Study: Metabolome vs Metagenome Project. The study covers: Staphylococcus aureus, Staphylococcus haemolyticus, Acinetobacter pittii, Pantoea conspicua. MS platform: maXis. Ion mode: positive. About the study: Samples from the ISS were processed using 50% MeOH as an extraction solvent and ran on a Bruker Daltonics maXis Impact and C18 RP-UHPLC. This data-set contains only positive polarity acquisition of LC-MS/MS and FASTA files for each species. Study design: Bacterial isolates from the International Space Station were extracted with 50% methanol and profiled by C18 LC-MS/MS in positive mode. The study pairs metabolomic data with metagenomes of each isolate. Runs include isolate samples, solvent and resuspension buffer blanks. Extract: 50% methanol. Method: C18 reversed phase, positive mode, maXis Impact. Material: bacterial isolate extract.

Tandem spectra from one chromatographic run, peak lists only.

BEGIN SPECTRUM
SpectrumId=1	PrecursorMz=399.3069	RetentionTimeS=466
(105.0676,7)
(107.0884,9)
(116.1064,8)
(125.0994,9)
(145.0190,7)
(208.1385,8)
(213.0061,7)
(245.0743,7)
(285.1729,9)
(296.3005,11)
(305.9001,7)
(343.2297,7)
(379.3163,10)
(399.3082,100)
END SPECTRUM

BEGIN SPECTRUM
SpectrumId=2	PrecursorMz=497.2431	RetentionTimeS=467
(109.0995,3)
(121.0679,3)
(137.0101,3)
(158.9705,4)
(171.1563,4)
(221.1116,3)
(222.8798,3)
(222.9056,5)
(313.2307,3)
(329.9926,4)
(361.1952,4)
(479.2376,4)
(495.2800,4)
(497.2435,100)
END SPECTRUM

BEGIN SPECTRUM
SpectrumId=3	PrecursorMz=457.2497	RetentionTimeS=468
(161.0947,7)
(169.0402,14)
(171.0385,8)
(175.0746,9)
(176.0912,7)
(190.1004,17)
(197.0757,12)
(199.0681,8)
(225.0679,100)
(226.0714,16)
(227.0662,37)
(228.0675,8)
(233.1889,8)
(234.1997,8)
END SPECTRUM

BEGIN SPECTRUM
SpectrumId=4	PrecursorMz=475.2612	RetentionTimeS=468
(169.0416,12)
(171.0390,8)
(176.0801,4)
(189.0910,7)
(190.1013,13)
(191.0999,5)
(197.0723,7)
(225.0680,100)
(226.0720,28)
(227.0657,46)
(228.0643,14)
(233.1905,8)
END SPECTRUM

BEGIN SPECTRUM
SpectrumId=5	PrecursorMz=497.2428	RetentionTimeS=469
(143.0150,9)
(162.0658,9)
(186.9125,8)
(208.1300,9)
(239.1356,9)
(242.0495,9)
(259.1676,14)
(278.9067,10)
(285.1696,10)
(357.1024,10)
(398.8737,9)
(403.7880,9)
(472.2722,10)
(497.2435,100)
END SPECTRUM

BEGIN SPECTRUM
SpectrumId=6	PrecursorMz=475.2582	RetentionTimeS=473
(161.1181,4)
(169.0410,6)
(171.0381,4)
(175.0740,5)
(190.0994,13)
(191.1020,6)
(225.0683,100)
(226.0723,22)
(227.0648,34)
(233.1915,7)
END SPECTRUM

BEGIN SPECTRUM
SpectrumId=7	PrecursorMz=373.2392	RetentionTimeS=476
(99.0496,9)
(133.0331,6)
(136.9316,6)
(144.0972,5)
(231.1241,6)
(242.2899,5)
(269.0890,6)
(321.1963,6)
(325.1668,6)
(326.3697,6)
(327.2331,100)
(328.2401,18)
(335.1805,6)
(371.2622,22)
END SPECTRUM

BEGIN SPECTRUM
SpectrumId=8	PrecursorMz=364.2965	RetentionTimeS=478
(157.1073,8)
(201.1125,9)
(201.1594,8)
(247.1797,8)
(269.1049,8)
(281.1863,19)
(287.2693,8)
(294.2658,8)
(299.1953,20)
(300.2140,10)
(317.2126,44)
(345.2675,14)
(346.2678,17)
(364.2964,100)
END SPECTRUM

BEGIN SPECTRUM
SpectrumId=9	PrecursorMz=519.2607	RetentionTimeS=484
(194.9967,7)
(196.0168,8)
(212.1095,7)
(215.1253,9)
(237.2304,7)
(251.0860,8)
(257.1035,7)
(326.8188,8)
(363.1707,12)
(411.7482,8)
(473.2146,8)
(492.4377,8)
(516.1859,7)
(519.2623,100)
END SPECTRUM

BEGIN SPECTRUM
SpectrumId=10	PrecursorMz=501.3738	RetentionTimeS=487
(154.0830,8)
(155.1414,8)
(162.0532,7)
(179.0714,9)
(201.9305,8)
(230.7686,8)
(301.1037,9)
(318.2116,8)
(341.0876,9)
(382.8590,8)
(438.8267,9)
(448.9832,7)
(499.3586,10)
(501.3749,100)
END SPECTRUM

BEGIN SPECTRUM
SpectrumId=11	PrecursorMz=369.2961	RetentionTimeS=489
(124.0875,8)
(212.1991,9)
(245.2330,8)
(256.0270,8)
(267.7622,9)
(279.1688,8)
(285.0016,8)
(289.0295,9)
(324.3366,14)
(325.3311,8)
(327.2294,28)
(329.0000,9)
(367.2402,9)
(369.2952,100)
END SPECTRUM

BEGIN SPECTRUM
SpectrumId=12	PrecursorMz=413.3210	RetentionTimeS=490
(81.0701,13)
(103.0397,12)
(114.0569,10)
(127.0368,10)
(133.0621,10)
(141.0911,10)
(159.1208,11)
(171.1198,12)
(204.1256,13)
(262.0323,10)
(299.2632,10)
(393.3778,11)
(411.4720,16)
(413.3207,100)
END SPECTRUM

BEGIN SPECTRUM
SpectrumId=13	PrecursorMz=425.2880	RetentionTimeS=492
(63.8976,13)
(84.0822,18)
(97.1022,12)
(107.0904,13)
(140.1057,13)
(156.0141,13)
(170.1122,16)
(175.0348,13)
(197.0170,14)
(236.2545,12)
(251.8076,14)
(302.1288,21)
(331.2321,13)
(425.2862,100)
END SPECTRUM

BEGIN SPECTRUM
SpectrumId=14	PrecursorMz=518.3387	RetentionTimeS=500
(167.0746,11)
(173.1043,10)
(195.1130,8)
(217.0859,11)
(272.1354,9)
(291.1760,10)
(362.2746,9)
(377.2130,18)
(404.8467,9)
(435.2437,8)
(515.2940,8)
(515.3923,49)
(516.3978,21)
(518.3427,100)
END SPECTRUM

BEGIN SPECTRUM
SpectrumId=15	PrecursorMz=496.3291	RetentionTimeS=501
(84.0777,8)
(93.9642,9)
(109.0973,7)
(137.1309,6)
(145.1245,7)
(158.9684,12)
(189.0108,7)
(228.1424,7)
(247.1823,7)
(333.1957,7)
(359.8457,7)
(383.9601,7)
(494.2738,7)
(496.3285,100)
END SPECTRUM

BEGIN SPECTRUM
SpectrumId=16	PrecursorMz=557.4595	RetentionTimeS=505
(301.2166,100)
(302.2189,18)
(303.2230,5)
END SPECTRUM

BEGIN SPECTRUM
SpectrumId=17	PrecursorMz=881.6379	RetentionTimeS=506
(177.1152,3)
(198.9801,3)
(357.0772,3)
(380.8288,3)
(427.9942,3)
(524.3101,3)
(527.3963,3)
(552.5381,3)
(554.3293,3)
(579.5233,3)
(679.4337,3)
(767.4973,3)
(877.6928,3)
(881.6387,100)
END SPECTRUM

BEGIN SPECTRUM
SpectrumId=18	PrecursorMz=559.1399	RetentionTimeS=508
(133.0922,5)
(155.1188,5)
(164.9380,5)
(221.0082,6)
(225.0550,6)
(227.0433,6)
(240.9191,7)
(301.0575,5)
(301.2157,57)
(302.2182,19)
(304.0229,6)
(304.9039,5)
(358.0772,6)
(559.1389,100)
END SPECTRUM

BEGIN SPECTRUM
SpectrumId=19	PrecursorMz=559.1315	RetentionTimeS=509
(144.0724,5)
(156.9890,5)
(185.0905,5)
(216.1410,4)
(223.0679,6)
(225.0471,8)
(227.0416,5)
(243.1795,4)
(300.8896,7)
(301.2097,37)
(302.2125,5)
(357.0692,6)
(497.3328,5)
(559.1293,100)
END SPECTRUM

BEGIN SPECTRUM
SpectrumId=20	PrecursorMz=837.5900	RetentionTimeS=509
(99.1146,3)
(109.1160,3)
(299.2569,2)
(343.2305,3)
(379.7688,2)
(435.2896,3)
(437.1829,2)
(508.4553,2)
(537.4969,4)
(565.7613,2)
(767.4817,3)
(769.4254,2)
(835.4992,3)
(837.5917,100)
END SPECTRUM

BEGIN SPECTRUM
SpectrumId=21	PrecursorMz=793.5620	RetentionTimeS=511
(87.0490,2)
(135.1037,2)
(190.1576,1)
(198.9756,2)
(206.1411,2)
(247.2071,2)
(272.1614,2)
(299.2570,2)
(406.3271,3)
(407.3305,2)
(495.4461,2)
(497.3523,2)
(790.6060,2)
(793.5634,100)
END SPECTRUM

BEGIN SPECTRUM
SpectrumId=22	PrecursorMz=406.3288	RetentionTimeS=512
(87.0472,11)
(115.9177,10)
(120.0775,20)
(154.0787,11)
(157.0025,13)
(163.0742,11)
(180.1045,28)
(188.0471,11)
(189.1609,10)
(214.0007,10)
(347.3010,9)
(360.3201,100)
(361.3236,27)
(406.3240,59)
END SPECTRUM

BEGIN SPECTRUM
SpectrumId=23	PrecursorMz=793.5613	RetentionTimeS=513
(239.1380,6)
(251.1168,5)
(256.9625,6)
(272.9752,6)
(287.2102,6)
(299.1501,6)
(324.3178,6)
(406.3232,12)
(407.3253,6)
(428.3064,6)
(437.1948,9)
(495.4319,6)
(739.4440,6)
(793.5623,100)
END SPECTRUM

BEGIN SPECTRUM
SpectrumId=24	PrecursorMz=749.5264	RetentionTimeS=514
(80.0517,2)
(186.1139,2)
(194.9997,15)
(196.0016,3)
(207.2041,2)
(475.2412,2)
(551.4875,2)
(552.4998,5)
(554.5020,2)
(579.5068,2)
(582.8974,2)
(746.4954,3)
(747.4908,3)
(749.5264,100)
END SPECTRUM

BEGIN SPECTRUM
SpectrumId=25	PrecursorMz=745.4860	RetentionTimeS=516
(95.0858,6)
(117.0828,5)
(123.1190,5)
(137.1266,6)
(177.1064,6)
(195.0003,100)
(196.0038,6)
(219.1790,5)
(327.2198,7)
(551.4910,25)
(552.4891,6)
(553.4968,5)
(679.4171,6)
(745.4860,20)
END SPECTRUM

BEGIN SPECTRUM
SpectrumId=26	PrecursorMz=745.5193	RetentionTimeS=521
(195.0080,100)
(197.0156,5)
(225.2277,4)
(414.3127,5)
(551.5164,10)
(553.5262,5)
(745.5159,16)
END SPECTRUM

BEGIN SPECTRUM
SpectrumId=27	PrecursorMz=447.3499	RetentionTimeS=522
(82.9468,15)
(84.0823,13)
(121.1033,11)
(136.0570,12)
(184.8857,10)
(184.9046,10)
(193.1914,11)
(203.7741,13)
(237.0103,11)
(305.2120,11)
(330.1367,10)
(417.1825,10)
(445.2567,11)
(447.3499,100)
END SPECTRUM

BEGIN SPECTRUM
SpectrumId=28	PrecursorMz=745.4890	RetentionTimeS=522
(81.0710,4)
(95.0838,5)
(109.1003,7)
(111.1153,5)
(153.0961,6)
(195.0007,100)
(475.2406,4)
(523.4631,4)
(551.4949,16)
(552.5056,9)
(573.4814,5)
(745.4863,15)
END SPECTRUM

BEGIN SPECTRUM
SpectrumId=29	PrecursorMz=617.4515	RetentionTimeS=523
(139.0591,1)
(199.9893,1)
(240.8605,1)
(242.8514,1)
(269.9300,2)
(271.1431,1)
(326.9371,1)
(354.9264,1)
(393.9808,2)
(415.9698,2)
(533.2507,1)
(548.5629,1)
(557.4871,1)
(617.4520,100)
END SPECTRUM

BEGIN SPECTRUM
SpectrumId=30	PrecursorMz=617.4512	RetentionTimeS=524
(121.0665,3)
(242.8470,3)
(281.2656,3)
(300.7726,2)
(305.2469,2)
(320.1328,3)
(393.9766,2)
(397.2350,2)
(477.9797,3)
(540.0048,5)
(558.0076,4)
(583.3877,2)
(615.3821,3)
(617.4506,100)
END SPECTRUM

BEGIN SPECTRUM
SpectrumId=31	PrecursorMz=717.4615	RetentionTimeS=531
(111.1182,8)
(125.1322,6)
(192.0671,4)
(195.0019,100)
(196.0018,6)
(252.8709,5)
(337.2055,6)
(401.2060,6)
(475.2403,5)
(523.4675,18)
(524.4658,9)
(545.4586,5)
(546.4520,5)
(717.4687,20)
END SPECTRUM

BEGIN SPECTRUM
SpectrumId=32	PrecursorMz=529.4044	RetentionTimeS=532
(111.0470,7)
(143.0406,5)
(188.1013,5)
(245.0920,6)
(272.1740,5)
(273.1390,6)
(279.1977,6)
(286.8763,5)
(352.1258,6)
(426.9709,6)
(441.2976,9)
(508.4235,9)
(527.1696,6)
(529.4023,100)
END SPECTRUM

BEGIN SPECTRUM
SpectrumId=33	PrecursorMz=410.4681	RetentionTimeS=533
(80.9463,8)
(81.0698,8)
(82.9456,8)
(115.0885,9)
(121.0980,9)
(170.8384,8)
(184.9032,8)
(214.2512,10)
(242.2837,15)
(243.2882,13)
(273.1390,8)
(299.2517,14)
(327.2161,12)
(410.4676,100)
END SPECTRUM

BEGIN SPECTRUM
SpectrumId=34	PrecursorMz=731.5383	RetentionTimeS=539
(123.1290,8)
(131.0962,7)
(164.1018,8)
(168.1244,7)
(195.0182,100)
(206.8231,7)
(240.2467,8)
(329.2720,16)
(338.3401,8)
(347.2213,8)
(373.2683,8)
(454.3244,8)
(537.5327,26)
(731.5315,25)
END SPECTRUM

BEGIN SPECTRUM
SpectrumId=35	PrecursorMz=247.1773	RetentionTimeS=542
(97.0143,11)
(107.0642,11)
(119.0905,8)
(121.0751,10)
(124.0920,100)
(125.0942,15)
(134.0787,8)
(148.0934,26)
(150.0644,11)
(190.9315,10)
(193.1077,11)
(193.1298,8)
(230.0509,9)
(230.1534,9)
END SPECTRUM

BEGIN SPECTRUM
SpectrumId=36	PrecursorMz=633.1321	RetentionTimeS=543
(158.9611,6)
(175.1267,8)
(194.9953,7)
(208.0296,6)
(225.0665,6)
(264.1727,6)
(284.9986,6)
(287.0124,6)
(301.0544,8)
(329.2293,16)
(351.2143,9)
(357.0582,11)
(358.0583,9)
(633.1336,100)
END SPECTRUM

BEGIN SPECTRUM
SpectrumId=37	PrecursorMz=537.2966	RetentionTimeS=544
(97.0624,6)
(138.0577,5)
(145.0845,5)
(168.0605,5)
(185.8842,8)
(196.8556,5)
(216.9133,5)
(256.2598,7)
(284.2899,8)
(311.2809,8)
(505.3937,5)
(521.3649,5)
(535.3089,14)
(537.2957,100)
END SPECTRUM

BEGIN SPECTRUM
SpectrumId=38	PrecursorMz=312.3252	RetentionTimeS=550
(88.0757,16)
(100.0768,15)
(102.0892,17)
(109.1001,19)
(116.1491,15)
(124.9681,15)
(130.1294,14)
(159.0856,14)
(178.9409,15)
(190.1084,16)
(207.0814,14)
(248.0551,15)
(274.1495,14)
(312.3256,100)
END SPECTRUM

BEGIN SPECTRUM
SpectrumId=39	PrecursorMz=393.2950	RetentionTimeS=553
(105.8814,6)
(134.0951,6)
(149.0217,100)
(150.0293,11)
(159.0043,7)
(178.9503,6)
(199.9817,7)
(221.0478,6)
(274.1575,6)
(279.0905,6)
(281.1660,15)
(305.2168,6)
(336.0154,6)
(393.2923,25)
END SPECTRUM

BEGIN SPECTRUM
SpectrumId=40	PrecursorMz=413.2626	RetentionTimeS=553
(103.0402,9)
(154.0329,10)
(171.0008,10)
(184.8864,14)
(189.0158,40)
(299.2571,13)
(300.2637,9)
(301.1388,70)
(302.1430,13)
(319.3165,9)
(358.2917,9)
(371.1725,11)
(410.4629,19)
(413.2616,100)
END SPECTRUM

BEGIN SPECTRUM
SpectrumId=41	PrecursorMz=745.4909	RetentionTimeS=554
(83.0866,5)
(133.0839,6)
(144.0762,5)
(176.9915,5)
(195.0015,100)
(235.0353,4)
(351.2112,7)
(413.2686,5)
(551.4957,13)
(552.4956,10)
(553.4954,4)
(574.4708,5)
(743.7271,5)
(745.4928,23)
END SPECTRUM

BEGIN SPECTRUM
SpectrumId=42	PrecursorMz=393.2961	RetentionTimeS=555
(86.9137,6)
(107.0820,6)
(121.0244,7)
(140.0678,6)
(147.1016,6)
(149.0234,100)
(150.0254,24)
(179.0682,9)
(236.1807,6)
(281.1720,16)
(324.0278,6)
(391.2012,16)
(391.2793,14)
(393.2966,19)
END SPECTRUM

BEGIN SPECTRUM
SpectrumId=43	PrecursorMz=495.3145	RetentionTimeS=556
(149.1387,5)
(167.1487,8)
(184.8921,8)
(213.1158,6)
(215.1055,6)
(329.2490,6)
(382.1938,6)
(465.4292,6)
(471.2371,6)
(492.3117,6)
(493.2465,7)
(493.2951,9)
(493.4454,6)
(495.3140,100)
END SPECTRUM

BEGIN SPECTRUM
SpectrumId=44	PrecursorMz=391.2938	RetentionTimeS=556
(128.0802,8)
(149.0267,100)
(149.1047,8)
(150.0251,8)
(157.0685,8)
(167.0408,8)
(181.1015,9)
(184.8983,15)
(188.9894,8)
(251.0493,10)
(279.1773,11)
(283.1841,8)
(389.2645,26)
(389.2968,26)
END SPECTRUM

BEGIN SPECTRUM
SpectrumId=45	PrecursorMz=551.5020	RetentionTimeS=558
(95.0859,40)
(109.1016,35)
(151.1505,46)
(177.0475,32)
(179.1859,34)
(184.8894,32)
(271.2087,30)
(338.8922,32)
(342.3004,29)
(349.2238,31)
(371.2483,38)
(400.1176,31)
(549.8416,31)
(551.5001,100)
END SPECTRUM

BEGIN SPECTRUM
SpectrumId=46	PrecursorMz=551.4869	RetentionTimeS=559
(109.0973,35)
(110.1015,33)
(111.1083,31)
(124.1194,29)
(137.0364,29)
(137.1306,30)
(141.0659,29)
(164.8262,32)
(174.0345,29)
(184.8834,59)
(225.2146,29)
(295.2049,36)
(549.3267,34)
(551.4842,100)
END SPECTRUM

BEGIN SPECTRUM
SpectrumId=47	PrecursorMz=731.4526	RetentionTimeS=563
(97.0964,13)
(124.0753,7)
(176.9916,12)
(179.1147,6)
(186.1177,12)
(194.9952,100)
(313.1938,8)
(389.2288,8)
(396.9114,12)
(419.5044,6)
(537.4643,12)
(538.4702,10)
(583.3568,8)
(731.4467,23)
END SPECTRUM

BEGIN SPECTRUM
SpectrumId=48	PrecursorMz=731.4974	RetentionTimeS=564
(168.1141,8)
(176.9975,8)
(195.0071,100)
(233.1776,9)
(371.7505,7)
(389.2642,10)
(537.4958,25)
(559.4801,17)
(561.4771,7)
(577.4850,8)
(635.4070,7)
(728.5207,10)
(729.0265,8)
(731.4998,43)
END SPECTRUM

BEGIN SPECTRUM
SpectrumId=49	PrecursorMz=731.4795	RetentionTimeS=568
(99.0804,8)
(109.0733,11)
(110.0749,7)
(131.0867,12)
(166.1266,9)
(177.1104,11)
(186.1284,10)
(195.0016,100)
(196.0082,7)
(255.1549,7)
(313.1977,7)
(429.2709,8)
(538.4872,7)
(731.4758,11)
END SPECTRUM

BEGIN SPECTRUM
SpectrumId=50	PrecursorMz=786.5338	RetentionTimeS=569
(117.0905,11)
(121.0719,8)
(273.1648,9)
(396.9295,11)
(409.2674,9)
(467.3092,9)
(467.8121,9)
(525.3479,9)
(554.8759,10)
(583.3924,9)
(583.8790,8)
(612.9182,10)
(783.5260,11)
(786.5344,100)
END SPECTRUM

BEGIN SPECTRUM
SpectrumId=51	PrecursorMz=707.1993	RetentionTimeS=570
(223.0806,13)
(224.0721,8)
(225.0691,11)
(268.0178,10)
(299.0719,13)
(346.2135,8)
(355.0839,18)
(357.0819,11)
(372.1203,10)
(393.2686,8)
(429.3090,10)
(538.5114,10)
(670.4844,9)
(707.1979,100)
END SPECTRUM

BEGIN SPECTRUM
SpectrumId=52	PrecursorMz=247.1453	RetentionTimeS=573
(77.9648,9)
(83.0547,11)
(97.8987,9)
(107.0532,23)
(120.0752,10)
(121.0903,9)
(124.0764,100)
(125.0766,16)
(145.0877,8)
(148.0020,8)
(148.0732,18)
(189.0963,16)
(229.0878,8)
(245.1714,9)
END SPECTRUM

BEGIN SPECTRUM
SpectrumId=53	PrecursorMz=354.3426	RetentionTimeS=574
(47.0110,8)
(88.0671,14)
(88.1040,9)
(102.0821,8)
(183.0788,8)
(212.1779,13)
(240.0873,8)
(282.0785,8)
(283.0977,8)
(284.2706,45)
(285.2747,12)
(339.1957,12)
(352.3878,8)
(354.3411,100)
END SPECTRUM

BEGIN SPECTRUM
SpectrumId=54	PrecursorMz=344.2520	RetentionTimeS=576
(117.0538,7)
(121.0882,10)
(165.1147,7)
(169.0847,7)
(174.0656,8)
(185.0194,8)
(196.0903,7)
(257.8887,7)
(258.1505,7)
(284.2293,6)
(328.2215,14)
(329.0251,8)
(329.2328,7)
(344.2521,100)
END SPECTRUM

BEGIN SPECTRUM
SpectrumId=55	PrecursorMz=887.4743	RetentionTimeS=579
(117.0427,7)
(117.0814,6)
(299.2348,9)
(323.2076,7)
(359.1785,6)
(389.2155,6)
(534.5323,6)
(575.4448,6)
(598.8868,7)
(645.2842,9)
(736.8823,7)
(885.4144,12)
(885.8964,11)
(887.4727,100)
END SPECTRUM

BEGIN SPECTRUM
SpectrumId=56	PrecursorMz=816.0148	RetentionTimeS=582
(102.0635,13)
(146.0810,15)
(153.0909,10)
(190.1086,15)
(191.1158,10)
(233.1637,10)
(313.1743,14)
(332.2015,10)
(425.9135,10)
(487.2941,10)
(583.3506,15)
(757.9551,11)
(814.5039,15)
(816.0105,100)
END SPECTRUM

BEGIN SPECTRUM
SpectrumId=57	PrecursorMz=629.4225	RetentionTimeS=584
(108.0714,8)
(117.0738,11)
(168.0816,9)
(173.0818,8)
(199.1092,10)
(331.1677,11)
(351.2066,12)
(410.2173,9)
(416.2300,8)
(417.2648,9)
(437.7477,9)
(473.9208,9)
(490.2566,9)
(629.4215,100)
END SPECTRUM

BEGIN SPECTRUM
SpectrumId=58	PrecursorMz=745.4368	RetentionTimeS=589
(99.0725,16)
(131.0770,23)
(145.0999,19)
(194.9867,100)
(409.2316,20)
(447.2593,17)
(526.3161,22)
(551.4573,19)
(554.3176,18)
(563.3206,17)
(583.8481,16)
(742.4183,26)
(743.4465,21)
(745.4470,25)
END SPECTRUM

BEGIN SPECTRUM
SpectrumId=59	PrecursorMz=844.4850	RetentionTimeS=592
(115.0624,16)
(146.0121,10)
(183.0901,11)
(206.1268,11)
(228.1289,10)
(554.2999,10)
(807.8809,10)
(841.4813,23)
(841.8129,38)
(841.9883,11)
(842.1446,28)
(842.2360,10)
(842.4854,16)
(844.4864,100)
END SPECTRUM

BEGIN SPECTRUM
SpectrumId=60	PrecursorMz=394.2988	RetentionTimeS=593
(133.0744,1)
(134.0800,26)
(135.0826,2)
(322.2122,6)
(323.2190,6)
(335.2375,1)
(350.1938,1)
(394.2980,100)
END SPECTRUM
